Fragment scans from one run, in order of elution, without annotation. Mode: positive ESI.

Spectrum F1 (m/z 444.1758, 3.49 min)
S 25-100%	261.086,262.086,307.092,308.095
M 5-25%	87.105,112.082,120.039,129.106,139.052,145.099,154.991,172.057,185.021,193.042,202.066,206.045,211.089,218.101,256.055,263.120,278.232,289.081

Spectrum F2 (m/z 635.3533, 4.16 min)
S 25-100%	329.172,330.172
M 5-25%	86.091,108.094,113.056,154.055,162.089,182.023,212.103,255.112,281.067,285.151,295.151,302.320,317.143,319.060,349.187,419.217,498.212,569.109,581.189,620.284

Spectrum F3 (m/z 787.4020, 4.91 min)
S 25-100%	186.072,204.085,405.224,407.239
M 5-25%	84.043,126.055,138.054,168.065,204.125,212.141,365.224,389.224,391.257,403.206,404.211,408.243,413.186,435.198,447.233,466.329,469.344,679.189

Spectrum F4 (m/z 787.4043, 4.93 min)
S 25-100%	204.084,403.209,405.225,407.238
M 5-25%	168.063,183.060,185.018,187.076,315.188,365.232,373.198,386.219,387.208,389.243,401.197,401.227,417.227,425.177,438.321,447.240,450.220,770.402

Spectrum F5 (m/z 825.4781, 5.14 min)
S 25-100%	761.480,762.485,825.480
M 5-25%	107.049,147.079,151.110,173.097,211.120,334.169,385.402,405.230,406.227,417.299,427.205,459.172,501.340,523.096,542.255,729.453,738.612,747.474,763.484

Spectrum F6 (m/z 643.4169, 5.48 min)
S 25-100%	333.203
M 5-25%	93.070,155.068,164.934,173.131,175.109,193.085,249.142,293.208,304.037,317.178,331.189,333.242,334.204,335.218,337.101,337.199,405.231,413.108,419.704,447.202,450.714

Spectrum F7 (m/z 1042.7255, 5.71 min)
S 25-100%	190.083,360.228,487.326,488.329,572.378,798.547
M 5-25%	134.095,199.137,210.150,241.188,242.200,331.193,361.227,364.970,389.221,487.279,489.329,573.379,574.388,663.337,685.459,799.549

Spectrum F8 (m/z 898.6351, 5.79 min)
S 25-100%	156.101,531.355,626.423,898.641
M 5-25%	128.105,211.097,255.202,259.140,260.120,372.227,387.215,463.233,479.203,499.326,530.264,537.285,543.159,604.865,626.504,627.426,641.433,778.212

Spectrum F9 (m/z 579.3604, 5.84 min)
S 25-100%	579.361
M 5-25%	102.073,133.102,141.057,183.122,210.148,289.182,310.981,319.242,351.311,374.276,403.164,406.291,408.291,413.197,432.272,481.276,505.319,520.300,529.345,547.333,548.333

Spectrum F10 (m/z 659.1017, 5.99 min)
S 25-100%	337.102,345.203,623.124,659.099
M 5-25%	82.946,171.113,198.082,217.004,247.170,265.212,279.161,307.233,334.214,341.210,346.216,359.216,363.191,369.206,474.216,624.127,627.115,640.122

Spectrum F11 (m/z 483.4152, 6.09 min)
S 25-100%	116.068,158.079,406.330,424.341,483.414
M 5-25%	82.072,95.082,107.082,123.075,152.011,158.113,159.077,171.977,175.141,201.076,208.167,329.210,360.323,362.324,388.243,425.342,426.364

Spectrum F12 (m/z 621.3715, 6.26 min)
S 25-100%	621.371
M 5-25%	101.055,107.047,149.128,161.129,223.108,237.144,324.151,349.770,355.184,365.206,376.249,391.243,489.308,530.424,539.999,561.343,563.382,589.345,590.368,601.180,618.317

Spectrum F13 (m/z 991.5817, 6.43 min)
S 25-100%	991.588
M 5-25%	137.093,273.182,297.022,313.134,331.060,359.191,367.211,388.219,470.230,470.286,474.035,516.694,571.323,597.312,641.425,646.207,761.480,815.256,854.885,969.629,971.600

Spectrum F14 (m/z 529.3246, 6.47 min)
S 25-100%	432.272,433.273
M 5-25%	388.284,434.276,529.322
W 0-5%	348.249

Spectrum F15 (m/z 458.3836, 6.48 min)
S 25-100%	458.383
M 5-25%	81.899,95.048,115.058,130.047,144.105,159.119,176.068,176.087,184.124,185.129,201.166,209.132,210.137,213.011,241.002,269.110,323.079,339.188,341.202,400.212,401.131

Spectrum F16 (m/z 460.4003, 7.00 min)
S 25-100%	460.400
M 5-25%	85.098,89.054,91.050,107.080,115.838,128.080,155.085,156.067,157.102,164.105,195.122,198.858,201.107,215.178,218.136,236.147,250.176,256.093,300.147,366.221,367.150

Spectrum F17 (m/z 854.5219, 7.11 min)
S 25-100%	357.238,358.241
M 5-25%	106.072,133.098,343.217,355.156,355.228,357.300,359.242,362.243,375.219,450.225,459.119,461.120,483.140,501.245,521.131,561.382,592.090,594.414,823.534,854.524

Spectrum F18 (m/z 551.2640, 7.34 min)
S 25-100%	111.045,551.267
M 5-25%	112.072,121.087,140.901,159.077,169.096,194.124,222.221,254.848,255.245,269.043,269.217,270.035,270.122,331.226,463.211,522.257,525.248,530.892,548.362,549.320

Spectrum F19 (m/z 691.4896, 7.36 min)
S 25-100%	355.223,357.240,358.240
M 5-25%	99.043,119.083,161.101,186.940,198.102,257.138,281.147,343.151,348.255,356.232,357.132,357.297,386.235,421.163,470.315,491.333,573.205,602.541,606.255

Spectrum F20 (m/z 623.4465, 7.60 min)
S 25-100%	564.237,623.448
M 5-25%	133.103,137.053,146.056,187.147,201.155,206.110,210.117,233.145,321.234,325.264,358.882,465.217,472.707,478.208,533.337,547.243,551.223,561.250,562.245,593.441

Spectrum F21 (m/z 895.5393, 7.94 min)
S 25-100%	602.344,895.541
M 5-25%	150.020,198.858,261.019,277.040,287.004,342.802,351.126,393.193,399.239,457.174,490.699,513.324,530.279,609.299,644.010,676.210,736.213,811.005,874.558,875.556

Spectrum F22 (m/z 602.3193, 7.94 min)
S 25-100%	602.322
M 5-25%	114.056,164.937,192.113,250.802,256.165,292.275,304.163,313.212,325.208,371.255,417.122,498.206,577.187
W 0-5%	150.020,214.167,296.238,317.214,345.169,559.233,591.257,600.358

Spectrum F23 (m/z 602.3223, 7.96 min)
S 25-100%	602.319
M 5-25%	91.049,140.074,173.126,174.009,181.118,189.124,209.144,211.044,233.024,233.106,247.126,256.199,275.197,316.775,322.212,344.254,436.244,453.285,526.500,558.312,600.446

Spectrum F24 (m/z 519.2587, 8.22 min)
S 25-100%	519.265
M 5-25%	80.946,91.052,105.065,115.075,172.068,178.129,189.991,195.163,207.064,215.175,251.044,256.815,275.196,341.143,341.198,343.221,363.172,402.286,447.260,455.334,463.263

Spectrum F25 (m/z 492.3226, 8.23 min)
S 25-100%	251.044,307.110,363.169
M 5-25%	81.068,98.984,111.043,125.089,145.101,175.083,176.057,180.073,233.148,251.120,272.055,277.218,279.117,309.112,364.174,395.181,412.336,419.226,420.233

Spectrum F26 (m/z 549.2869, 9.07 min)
S 25-100%	549.287
M 5-25%	125.001,140.899,184.893,194.997,209.077,254.840,306.201,312.055,330.720,431.217,467.367,472.979,483.141,489.255,505.271,509.269,515.253,520.246,532.250,546.467,547.267

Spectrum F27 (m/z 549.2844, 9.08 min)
S 25-100%	549.283
M 5-25%	109.062,111.045,184.892,190.027,196.098,196.864,198.861,207.116,253.137,307.179,344.345,433.193,434.240,435.253,444.993,447.219,488.315,493.251,520.246,521.289,522.287

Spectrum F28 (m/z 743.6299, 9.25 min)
S 25-100%	367.781,372.735,740.527,743.630
M 5-25%	254.820,311.822,314.785,316.774,364.816,369.776,370.740,371.773,374.733,380.312,420.779,422.787,425.741,439.377,475.781,480.741,740.565,741.537

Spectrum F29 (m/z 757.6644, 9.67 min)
S 25-100%	374.743,430.698,434.688,436.686,488.657,489.693,490.651,546.606
M 5-25%	53.031,138.905,299.920,305.745,339.197,372.732,428.695,431.713,432.685,470.885,472.154,483.683,489.766,521.328

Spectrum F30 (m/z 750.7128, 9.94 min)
S 25-100%	372.739,376.729,427.737,428.707,430.695,432.693,485.701
M 5-25%	168.032,223.129,254.822,256.819,318.188,374.734,378.798,422.776,429.733,430.755,431.751,434.684,480.739,520.332,654.580

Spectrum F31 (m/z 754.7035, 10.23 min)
S 25-100%	372.735,374.737,376.732,428.693,430.696,432.694,434.694,436.689,486.659,488.657,490.651
M 5-25%	232.057,254.818,256.819,258.817,378.726,483.695,485.692,487.691,539.663,540.698,541.650

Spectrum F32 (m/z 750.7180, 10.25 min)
S 25-100%	256.819,370.740,372.736,374.733,427.737,428.697,430.697,432.692,434.689,480.740,486.659
M 5-25%	196.862,312.792,369.781,376.729,378.728,425.742,429.738,481.697,483.699,485.700,488.651

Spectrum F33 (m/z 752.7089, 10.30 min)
S 25-100%	256.820,258.822,372.735,374.734,376.736,427.737,428.697,430.696,432.690,434.686,486.661,488.654,490.651
M 5-25%	243.151,254.822,370.741,371.779,480.741,483.698,485.700,487.686,538.700

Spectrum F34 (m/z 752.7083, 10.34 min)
S 25-100%	374.734,428.703,430.696,432.691,434.695,488.655
M 5-25%	117.087,198.865,254.822,312.786,316.801,372.737,376.732,429.734,457.165,482.737,483.700,485.698,486.659,487.690,490.654,541.653

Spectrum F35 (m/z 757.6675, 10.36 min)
S 25-100%	256.819,430.697,432.693,434.687,436.689,488.658,489.689,490.651,492.651,544.617,546.611
M 5-25%	196.863,254.826,258.819,312.782,374.736,376.725,381.193,428.705,486.658,541.655,548.613

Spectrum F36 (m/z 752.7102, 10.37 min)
S 25-100%	254.827,256.821,370.752,374.738,425.744,427.732,428.699,429.729,430.693,432.694,434.691,483.695,486.663,488.654
M 5-25%	312.785,314.776,380.806,431.736,436.689,485.693,489.715,687.479

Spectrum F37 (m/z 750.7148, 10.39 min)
S 25-100%	372.736,374.733,427.738,428.699,430.697,432.693,434.693,488.652
M 5-25%	198.860,254.823,256.823,260.817,316.775,318.770,370.734,371.772,378.723,429.739,480.741,483.702,485.700,486.656

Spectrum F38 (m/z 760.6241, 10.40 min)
S 25-100%	254.822,372.739,430.695,432.701,436.691,488.653,490.651,546.615,548.613
M 5-25%	256.825,258.815,314.775,370.749,376.729,390.714,428.705,434.693,486.656,487.694,550.613,552.604,604.565

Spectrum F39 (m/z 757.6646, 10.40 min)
S 25-100%	254.824,256.819,372.734,428.697,430.697,432.691,434.689,486.654,488.655,490.652,492.650,544.614,546.614,548.607
M 5-25%	196.865,258.817,374.739,374.808,436.689,485.698,489.680,540.691

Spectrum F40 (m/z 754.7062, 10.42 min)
S 25-100%	256.822,372.738,374.733,376.731,430.697,431.732,432.697,434.692,483.700,485.698,486.658,488.656,490.654
M 5-25%	163.073,233.027,258.819,370.738,428.699,436.694,489.692,541.663,546.626

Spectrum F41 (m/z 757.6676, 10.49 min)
S 25-100%	254.819,372.740,430.696,432.694,434.687,436.691,488.653,490.652,492.651,546.613
M 5-25%	256.826,312.785,370.741,374.732,380.793,428.697,438.683,486.661,487.696,541.648,544.614,548.612

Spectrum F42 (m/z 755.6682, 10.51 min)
S 25-100%	254.822,256.825,372.736,374.732,430.693,432.695,434.686,436.682,486.659,488.653
M 5-25%	211.046,253.150,258.819,314.788,370.738,376.729,381.944,428.699,485.691,487.699,490.744,544.620

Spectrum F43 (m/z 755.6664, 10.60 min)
S 25-100%	256.821,372.737,430.694,432.692,434.689,485.692,487.691,488.652
M 5-25%	142.916,196.072,254.821,312.772,345.160,370.742,374.732,376.731,428.696,484.738,486.655,541.653,544.614,546.611

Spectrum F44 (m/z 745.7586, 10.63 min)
S 25-100%	367.783,369.779,370.738,371.771,372.737,374.735,425.742,427.735,428.707,430.696
M 5-25%	314.778,316.777,365.778,373.773,376.729,420.779,422.782,423.742,424.773,432.684,478.740,480.743

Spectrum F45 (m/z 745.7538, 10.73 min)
S 25-100%	367.783,369.779,370.740,372.737,374.734,425.740,427.736,428.694,430.696,480.738
M 5-25%	233.017,254.826,256.819,258.814,316.783,371.777,373.773,374.803,422.780,423.740,424.774,478.745

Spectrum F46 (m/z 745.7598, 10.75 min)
S 25-100%	314.778,367.783,369.782,370.740,371.778,372.737,374.734,420.784,424.777,425.743,428.697,430.696,478.744
M 5-25%	190.098,196.863,256.818,264.140,422.776,423.737,427.737,477.784,480.736

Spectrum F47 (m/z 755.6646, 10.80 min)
S 25-100%	254.825,372.743,374.732,430.696,432.692,434.687,486.658,488.652,490.652
M 5-25%	196.866,256.816,314.782,370.735,376.730,428.696,432.767,436.680,483.695,487.692,492.654,544.615,546.612

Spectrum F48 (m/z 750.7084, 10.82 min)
S 25-100%	372.735,374.735,427.736,428.696,430.694,432.694,485.700,486.658,488.652
M 5-25%	256.816,258.812,283.836,311.156,369.770,370.740,371.779,376.731,429.737,478.744,481.697,483.697,535.747

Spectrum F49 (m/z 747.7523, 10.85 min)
S 25-100%	256.819,316.773,369.772,370.743,371.773,372.738,374.734,425.740,427.739,428.705,429.741,430.696,432.701,483.694
M 5-25%	314.777,376.731,422.782,423.741,424.783,480.738,484.733,486.652

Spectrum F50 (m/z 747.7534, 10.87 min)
S 25-100%	256.818,369.776,370.741,372.738,374.732,376.731,425.740,427.729,428.701,430.696,432.693
M 5-25%	254.819,258.818,312.787,365.787,367.785,371.777,423.737,429.737,480.738,483.701,486.658

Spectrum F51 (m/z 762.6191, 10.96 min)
S 25-100%	198.861,256.818,370.738,372.738,428.700,430.695,432.692,434.689,488.653,490.651,546.613,548.610,550.608
M 5-25%	196.863,254.823,314.781,374.731,376.729,444.676,552.604,602.576,604.569

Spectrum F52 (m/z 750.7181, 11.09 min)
S 25-100%	369.783,372.738,374.734,376.735,425.742,427.744,428.702,430.697,432.696,488.656
M 5-25%	80.943,198.864,256.819,316.781,371.776,429.738,434.692,480.747,483.702,484.747,486.663,490.659

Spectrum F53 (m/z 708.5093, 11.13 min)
S 25-100%	495.264,551.326,552.334,607.392,608.402,663.448
M 5-25%	146.076,191.029,202.101,256.817,305.013,321.238,383.918,397.902,399.168,461.055,462.473,492.273,496.271,522.603,609.383,664.465

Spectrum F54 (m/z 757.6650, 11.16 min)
S 25-100%	256.819,370.742,372.737,374.732,428.702,430.697,432.692,434.692,436.690,486.657,487.688,488.653,546.613,548.609
M 5-25%	196.863,254.821,376.733,429.737,485.712,489.684,544.617,550.609

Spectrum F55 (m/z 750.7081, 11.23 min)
S 25-100%	372.736,374.735,427.735,428.695,430.694,432.692,434.688,483.697,485.685,486.653,488.654
M 5-25%	254.823,256.817,258.816,312.773,369.780,376.734,429.737,480.745,482.738,487.688,538.690

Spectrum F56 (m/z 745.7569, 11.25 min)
S 25-100%	369.779,370.743,372.739,374.736,425.743,427.737,428.699,430.697,478.742
M 5-25%	189.045,213.116,233.022,314.775,318.774,367.783,371.776,422.773,423.748,424.781,429.736,481.708,483.701

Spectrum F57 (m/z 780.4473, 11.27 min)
S 25-100%	196.864,198.860,200.859,233.026,254.819,256.821,258.816,260.819,314.779,316.784,370.742,372.744,374.736,376.730,428.708,430.700,432.692,434.689,436.682,488.655
M 5-25%	371.164,486.659

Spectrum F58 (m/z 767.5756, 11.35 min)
S 25-100%	546.612,548.613,549.656,550.606,552.607,604.576,606.569,608.566,662.526,664.528
M 5-25%	196.864,314.779,374.745,428.696,430.699,432.689,444.679,556.607,604.657,610.566,612.539,653.254

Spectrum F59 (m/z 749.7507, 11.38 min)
S 25-100%	372.737,374.739,376.731,427.740,428.700,430.697,432.692,483.700,486.658
M 5-25%	254.824,314.777,316.776,370.743,371.780,425.737,429.736,433.739,434.691,480.743,482.735,485.696,488.656

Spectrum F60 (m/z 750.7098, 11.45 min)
S 25-100%	372.736,374.733,427.735,428.699,430.695,432.690,434.689,485.702,486.657
M 5-25%	196.859,254.820,256.819,316.776,370.738,376.728,425.744,429.737,431.726,478.732,481.695,483.699,488.653

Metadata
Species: Porites
Mass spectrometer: maXis
Study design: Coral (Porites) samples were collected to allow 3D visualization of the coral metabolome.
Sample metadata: material: coral tissue
Study: 3D Coral Metabolomics
Accession: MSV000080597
